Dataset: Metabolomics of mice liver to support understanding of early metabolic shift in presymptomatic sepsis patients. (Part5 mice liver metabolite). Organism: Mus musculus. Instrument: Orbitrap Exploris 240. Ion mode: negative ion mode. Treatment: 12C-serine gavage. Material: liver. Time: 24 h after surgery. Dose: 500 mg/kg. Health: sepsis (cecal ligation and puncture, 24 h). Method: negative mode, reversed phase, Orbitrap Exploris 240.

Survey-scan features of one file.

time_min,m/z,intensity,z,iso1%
12.01,228.897,3.0e4,-,-
12.01,221.842,2.9e4,-,-
12.02,339.807,4.2e4,-,-
12.02,290.890,3.7e4,-,-
12.02,778.711,3.1e4,-,-
12.02,84.991,3.0e4,-,-
12.03,346.864,4.5e4,-,-
12.03,455.786,3.4e4,-,-
12.03,266.896,3.2e4,-,-
12.03,822.727,2.8e4,-,-
12.04,356.130,4.0e4,-,-
12.04,297.925,3.9e4,-,-
12.05,223.902,1.5e5,-,-
12.05,478.777,5.1e4,-,-
12.05,407.879,4.0e4,-,-
12.05,748.723,3.9e4,-,-
12.05,342.854,3.6e4,-,-
12.05,104.929,3.5e4,-,-
12.05,343.894,2.9e4,-,-
12.05,544.820,2.9e4,-,-
12.06,136.906,5.3e4,-,-
12.06,223.951,4.9e4,-,-
12.06,367.877,4.3e4,-,-
12.06,319.890,3.5e4,-,-
12.06,230.905,3.3e4,-,-
12.06,414.851,3.2e4,-,-
12.06,305.910,3.2e4,-,-
12.07,624.707,3.7e4,-,-
12.08,452.923,3.7e4,-,-
12.08,128.871,3.3e4,-,-
12.10,241.914,9.2e4,-,-
12.10,259.872,4.7e4,-,-
12.10,552.794,4.4e4,-,-
12.10,86.947,4.2e4,-,-
12.10,673.706,4.0e4,-,-
12.10,157.863,3.6e4,-,-
12.11,219.951,1.6e5,-,-
12.11,98.939,1.1e5,-,-
12.11,518.831,4.3e4,-,-
12.11,365.884,4.1e4,-,-
